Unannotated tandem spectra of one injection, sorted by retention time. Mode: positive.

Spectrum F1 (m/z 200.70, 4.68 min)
62.0599=18% 70.0646=20% 84.0793=21% 85.0632=10% 100.0746=66%
100.9872=8% 101.0772=25% 102.0904=100% 197.0626=40% 198.0597=37%

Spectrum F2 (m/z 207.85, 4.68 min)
69.0697=17% 72.0804=5% 86.0959=100% 87.0991=4% 100.0744=6%
132.1000=13% 136.0608=8% 152.1055=6% 206.0999=5%

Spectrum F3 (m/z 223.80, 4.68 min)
70.0646=24% 72.0804=14% 84.0440=13% 86.0962=35% 103.0052=50%
105.0019=10% 112.0492=51% 116.0687=11% 134.0950=100% 146.9952=31%

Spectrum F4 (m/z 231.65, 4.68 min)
70.0646=19% 72.0801=17% 74.9301=12% 86.0959=20% 95.0228=11%
100.0749=22% 112.0496=100% 116.0700=11% 152.0644=30% 152.9430=13%

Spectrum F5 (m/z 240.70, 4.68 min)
70.0649=17% 84.0439=18% 100.0747=34% 116.0691=21% 148.9617=80%
163.9847=100% 164.9854=16% 165.9821=20% 196.0622=25% 218.0301=29%

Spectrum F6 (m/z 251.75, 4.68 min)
72.0802=27% 86.0956=31% 100.0749=50% 170.9145=17% 174.0051=37%
196.0620=100% 218.0309=96% 219.0326=19% 220.0288=19% 234.0074=50%

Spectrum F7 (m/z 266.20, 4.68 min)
100.0743=39% 101.9491=45% 110.0702=100% 117.0207=57% 130.0484=71%
136.0747=78% 147.0738=43% 165.0529=42% 180.9820=44% 196.0617=37%

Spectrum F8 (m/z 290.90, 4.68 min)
70.0648=14% 100.0746=27% 116.0696=22% 136.9659=35% 138.9622=20%
196.0623=59% 214.9797=16% 218.0361=100% 219.0318=17% 220.0304=16%

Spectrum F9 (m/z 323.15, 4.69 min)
72.0802=11% 136.0603=16% 152.9437=26% 154.9396=11% 163.9840=36%
179.9616=23% 196.0626=100% 218.0316=27% 234.0093=26% 241.9977=11%

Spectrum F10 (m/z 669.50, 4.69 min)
196.0625=100% 218.0411=48% 234.0165=73% 255.9992=11% 391.1161=15%
413.0873=54% 414.0887=13% 415.0842=13% 429.0679=34% 624.1211=11%

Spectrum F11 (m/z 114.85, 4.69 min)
55.0540=26% 62.9896=85% 73.9740=32% 74.9818=49% 81.9899=100%
84.9583=33% 95.0237=52% 101.9966=27% 102.9686=30% 112.0500=37%

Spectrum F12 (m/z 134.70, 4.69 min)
56.0492=20% 57.0573=21% 58.9877=31% 62.9899=26% 69.0701=58%
74.9778=13% 82.9912=18% 86.0960=100% 91.0538=34% 119.0339=21%

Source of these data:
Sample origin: Brachypodium distachyon
Mass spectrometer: TripleTOF 6600
Preparation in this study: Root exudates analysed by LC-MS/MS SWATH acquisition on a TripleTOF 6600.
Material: root exudate
Method: LC-MS/MS SWATH, TripleTOF 6600
Study: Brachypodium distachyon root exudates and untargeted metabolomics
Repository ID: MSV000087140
